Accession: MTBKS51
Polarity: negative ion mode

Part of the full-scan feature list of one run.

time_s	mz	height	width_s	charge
1148	140.899	4.1e0	4	-
1148	116.929	1.4e1	5	-
1148	207.919	4.1e0	3	-
1148	128.928	3.0e0	3	-
1149	132.872	4.1e0	4	-
1149	134.983	1.6e1	3	-
1149	160.896	8.7e0	8	-
1149	115.918	7.1e0	7	-
1150	162.893	1.5e1	4	-
1150	158.884	6.1e0	3	-
1150	182.892	4.1e0	3	-
1150	144.945	3.0e0	4	-
1150	566.679	3.0e0	3	-
1151	210.949	1.2e1	6	-
1151	525.726	3.0e0	4	-
1152	159.891	9.1e0	5	-
1152	175.851	4.1e0	4	-
1153	103.922	1.0e1	12	-
1153	180.972	5.1e0	4	-
1154	146.898	7.1e0	5	-
1154	144.904	6.1e0	3	-
1154	161.897	7.1e0	5	-
1155	146.937	2.4e1	17	-
1155	134.988	1.7e1	8	-
1155	130.890	6.1e0	7	-
1155	395.835	3.0e0	4	-
1156	100.932	7.2e0	5	-
1156	152.892	7.1e0	4	-
1157	190.922	2.1e1	4	-
1157	146.940	1.9e1	3	-
1157	425.788	3.0e0	5	-
1157	188.872	3.0e0	4	-
1157	103.918	1.4e1	8	-
1158	145.930	1.7e1	7	-
1158	118.999	1.2e1	6	-
1159	156.899	7.2e0	3	-
1159	136.907	3.0e0	3	-
1159	207.909	3.0e0	4	-
1159	262.859	1.2e1	8	-
1160	174.878	1.1e1	7	-
1160	161.892	1.1e1	4	-
1160	118.940	5.1e0	3	-
1160	180.976	5.1e0	5	-
1160	134.868	4.1e0	7	-
1160	151.922	3.0e0	4	-
1161	178.979	1.3e1	8	-
1161	263.866	1.1e1	6	-
1161	117.929	5.0e0	4	-
1161	173.876	1.6e1	4	-
1161	165.907	4.1e0	4	-
1162	206.969	1.9e1	6	-
1162	190.925	1.5e1	4	-
1162	103.924	1.1e1	7	-
1162	190.872	5.1e0	5	-
1163	192.891	2.0e0	5	-
1164	178.974	1.1e1	3	-
1164	183.019	1.7e1	5	-
1164	144.869	3.0e0	3	-
1164	126.880	2.0e0	5	-
1164	189.856	2.0e0	4	-
1165	187.849	4.1e0	4	-
1166	219.869	4.1e0	5	-
